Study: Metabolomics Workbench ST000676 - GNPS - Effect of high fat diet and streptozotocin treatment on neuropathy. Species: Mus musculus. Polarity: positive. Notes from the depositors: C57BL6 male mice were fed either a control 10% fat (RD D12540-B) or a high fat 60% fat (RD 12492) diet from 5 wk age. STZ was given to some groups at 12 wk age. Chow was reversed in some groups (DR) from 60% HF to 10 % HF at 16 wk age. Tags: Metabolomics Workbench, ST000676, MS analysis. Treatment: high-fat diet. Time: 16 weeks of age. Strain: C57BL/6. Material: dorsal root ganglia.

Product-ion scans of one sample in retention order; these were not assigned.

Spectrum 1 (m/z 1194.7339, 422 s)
#Product m/z	relative abundance
1183.7163	100
1183.3878	99
1120.6973	39
1120.3561	30
1189.3956	14
1194.7471	11
1178.0311	10
1184.0612	10
1087.3492	8
1177.7115	7
993.6446	7
1173.2717	7
1123.7231	7
289.1572	7
1139.6997	6
937.1143	6
1139.3741	6
902.4637	5
1189.0605	4
1014.5583	4
1050.2115	4
1162.5854	4

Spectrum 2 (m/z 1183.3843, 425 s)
#Product m/z	relative abundance
1183.3807	100
1120.3557	40
1120.6925	31
1123.7184	17
1177.7086	15
1050.1818	13
1173.2511	13
993.6732	13
1178.0322	13
1087.6755	11
937.1173	11
803.3928	10
937.6155	9
1173.7688	9
289.1547	9
887.5703	8
1050.6796	7
1087.3254	7
1050.2280	7
588.3213	7
1113.6689	6
794.5160	6

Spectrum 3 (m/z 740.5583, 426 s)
#Product m/z	relative abundance
740.5501	100
599.5389	14
339.2862	12
353.3101	5
402.2704	3
313.2733	3
697.4482	2
722.5583	2
337.2702	2
388.2471	2
388.2683	2
353.2905	1
362.2841	1
363.2798	1
404.2836	1
462.2940	1
561.5316	1
351.2894	1
364.2737	1
625.4994	1
265.2484	1
684.5471	1

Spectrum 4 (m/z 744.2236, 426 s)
#Product m/z	relative abundance
603.5337	100
184.0728	16
265.2578	1
742.1805	1

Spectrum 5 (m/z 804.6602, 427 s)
#Product m/z	relative abundance
746.6031	100
804.6532	25
184.0728	13
703.5409	4
619.5630	2
703.5701	2
663.5591	1
414.3895	1
663.5894	1
744.2246	1

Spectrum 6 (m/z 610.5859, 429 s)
#Product m/z	relative abundance
610.5863	100
592.5668	77
264.2681	32
574.5545	22
59.0628	11
562.5536	9
575.4868	6
252.2659	6
282.2815	5
593.5158	3
338.2768	2
575.5104	2
339.2765	2
534.5139	2
313.2575	1
312.2639	1
590.6868	1
337.2765	1
534.5331	1
328.3197	1
311.2580	1
562.5284	1

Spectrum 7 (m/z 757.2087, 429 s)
#Product m/z	relative abundance
576.5624	100
577.5673	89
594.5778	77
595.5761	49
575.5521	47
265.2727	47
264.2668	40
588.5449	27
615.5452	23
578.5815	20
593.5487	18
266.2816	18
616.5645	17
593.5718	16
587.5504	14
563.5539	14
615.5695	13
588.5215	12
253.2716	12
310.3191	9
616.5396	8
184.0722	8

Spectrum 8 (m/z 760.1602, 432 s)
#Product m/z	relative abundance
184.0739	100
185.0779	4
125.0010	3
741.6310	2
742.6331	2
86.0971	1

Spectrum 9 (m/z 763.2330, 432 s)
#Product m/z	relative abundance
184.0737	100
185.0764	13
761.1599	3
125.0008	3

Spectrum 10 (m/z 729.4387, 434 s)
#Product m/z	relative abundance
339.2894	100
588.5426	96
340.2932	94
390.2768	92
391.2809	88
463.3025	17
711.5527	16
462.2980	14
587.5398	12
292.3006	6
306.2876	6
293.3039	6
727.2353	6
305.2848	6
265.2533	5
465.3177	5
570.5313	4
464.3143	4
266.2567	4
308.2953	3
309.2980	3
135.1176	3

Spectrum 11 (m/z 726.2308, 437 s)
#Product m/z	relative abundance
339.2924	100
388.2531	47
337.2774	44
585.5364	35
585.5116	27
388.2753	22
390.2784	16
682.4868	11
462.2863	9
462.3242	5
308.2928	4
587.5562	4
392.2877	3
123.1164	3
364.2561	3
149.1299	3
708.5159	2

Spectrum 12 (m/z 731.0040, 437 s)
#Product m/z	relative abundance
589.5502	100
340.2924	90
339.2886	56
341.2953	53
391.2776	53
392.2842	30
390.2749	28
712.5568	7
590.5566	7
588.5377	6
338.2751	6
463.2979	5
464.3059	5
393.2920	4
337.2747	4
293.3015	4
587.5382	3
462.3001	3
292.3011	3
728.2394	3
265.2532	2
294.3093	2

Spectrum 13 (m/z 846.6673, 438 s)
#Product m/z	relative abundance
788.6145	100
846.6575	29
184.0733	10
661.6039	3

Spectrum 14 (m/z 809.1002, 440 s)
#Product m/z	relative abundance
628.5931	100
646.6102	53
264.2630	32
265.2734	18
630.6005	14
266.2835	10
629.6080	10
282.2770	9
647.6369	8
184.0710	8
627.5953	6
809.1082	6
284.2914	5
262.2482	4
627.5767	4
668.5871	3
121.1031	3
647.6085	3
253.2671	2
263.2599	2
806.0768	2
327.3873	2

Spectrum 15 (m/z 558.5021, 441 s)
#Product m/z	relative abundance
523.4725	100
285.2433	53
313.2760	43
264.2680	29
558.5010	18
541.4754	10
257.2431	3
341.3078	2
540.4899	2
312.3221	2
257.2086	2
95.0926	1
81.0762	1

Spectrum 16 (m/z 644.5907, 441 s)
#Product m/z	relative abundance
644.5979	100
626.5857	28
264.2688	26
614.5935	7
262.2507	6
252.2694	4
282.2814	4
614.5726	3
626.6216	1
250.2566	1
282.2968	1
378.3302	1
250.2429	1
280.2657	1
290.2469	1
263.2431	1
380.3577	1
83.0883	1

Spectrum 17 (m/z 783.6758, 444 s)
#Product m/z	relative abundance
765.6432	100
603.5886	41
264.2684	14
585.5805	12
265.2717	8
602.5850	7
621.6001	5
584.5773	2
262.2540	2
587.5939	2
263.2566	2
282.2802	1
184.0751	1
642.5714	1
252.2680	1
724.5643	1

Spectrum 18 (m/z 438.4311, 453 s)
#Product m/z	relative abundance
438.4336	100
338.3778	16
382.4024	9
352.3982	8
396.4254	8
378.4082	3
364.3941	3
327.0765	2
383.1436	1
116.0746	1
394.3908	1
71.0883	1
239.1576	1
378.3907	1
364.4103	1

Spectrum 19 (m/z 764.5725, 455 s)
#Product m/z	relative abundance
764.5693	100
663.4518	80
607.3893	28
102.1290	28
551.3295	18
495.2652	13
439.2031	2
184.0728	2
262.2529	1

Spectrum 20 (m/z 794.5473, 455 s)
#Product m/z	relative abundance
614.5847	100
262.2528	45
632.5953	32
616.6017	16
602.5845	13
132.1386	13
794.5580	10
653.5494	6
735.5239	6
250.2539	6
370.3684	4
280.2621	3
264.2672	3
792.1004	2

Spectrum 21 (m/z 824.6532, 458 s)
#Product m/z	relative abundance
824.6442	100
683.5937	23
184.0727	11
806.6511	1
813.7037	1
776.5947	1
806.6843	1
626.5685	1

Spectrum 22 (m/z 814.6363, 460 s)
#Product m/z	relative abundance
184.0736	100
185.0761	40
796.6754	26
812.0859	13
125.0007	8
86.0986	3
184.9629	3
613.6075	2
737.6046	2
166.0631	1

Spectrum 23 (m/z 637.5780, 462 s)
#Product m/z	relative abundance
602.5209	100
620.5319	21
340.2919	19
339.2883	18
338.2772	17
337.2720	17
601.5200	3
313.2728	3
364.2924	2
314.2759	2
363.2886	1
263.2368	1

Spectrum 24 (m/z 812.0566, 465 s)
#Product m/z	relative abundance
649.6290	100
631.6172	95
184.0727	56
648.6213	21
630.6088	17
265.2716	11
264.2678	7
809.6445	7
266.2811	7
787.6702	6
793.6752	6
752.5748	6
794.6621	4
613.6219	4
632.5970	4
633.6349	4
628.5881	4
788.6848	3
650.6371	3
629.6153	3
619.6094	3
752.6020	3

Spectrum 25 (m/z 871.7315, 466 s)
#Product m/z	relative abundance
813.6826	100
871.7340	17
184.0731	13
686.6157	3

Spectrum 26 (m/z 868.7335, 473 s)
#Product m/z	relative abundance
868.7278	100
792.6683	24
630.6162	10
810.6766	7
184.0724	3
612.6036	3
264.2680	3
59.0634	2
648.6294	2
865.9538	1

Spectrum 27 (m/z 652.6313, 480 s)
#Product m/z	relative abundance
652.6380	100
634.6249	97
616.6080	22
264.2690	22
547.4681	13
355.2855	12
379.2849	12
381.3015	8
604.5983	7
575.5092	6
407.3177	6
59.0631	4
252.2692	4
617.5501	3
284.2979	2
282.2843	2
635.5510	2
285.2993	2
370.3683	2
632.6371	2
576.5793	2
267.2925	1

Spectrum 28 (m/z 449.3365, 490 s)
#Product m/z	relative abundance
449.3413	100
59.0619	45
59.0699	16

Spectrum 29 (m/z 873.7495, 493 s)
#Product m/z	relative abundance
815.6975	100
873.7473	18
184.0730	15
688.6293	4
354.4073	3

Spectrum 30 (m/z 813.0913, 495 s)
#Product m/z	relative abundance
794.6859	100
632.6307	68
264.2685	33
650.6388	28
614.6214	14
795.6903	9
265.2720	5
633.6403	4
282.2790	4
631.6202	3
184.0721	3
252.2692	3
616.6380	3
651.6418	2
634.6409	2
368.3869	2
602.6209	2
630.6181	2
266.2764	2
620.6274	1
354.4071	1
615.6237	1
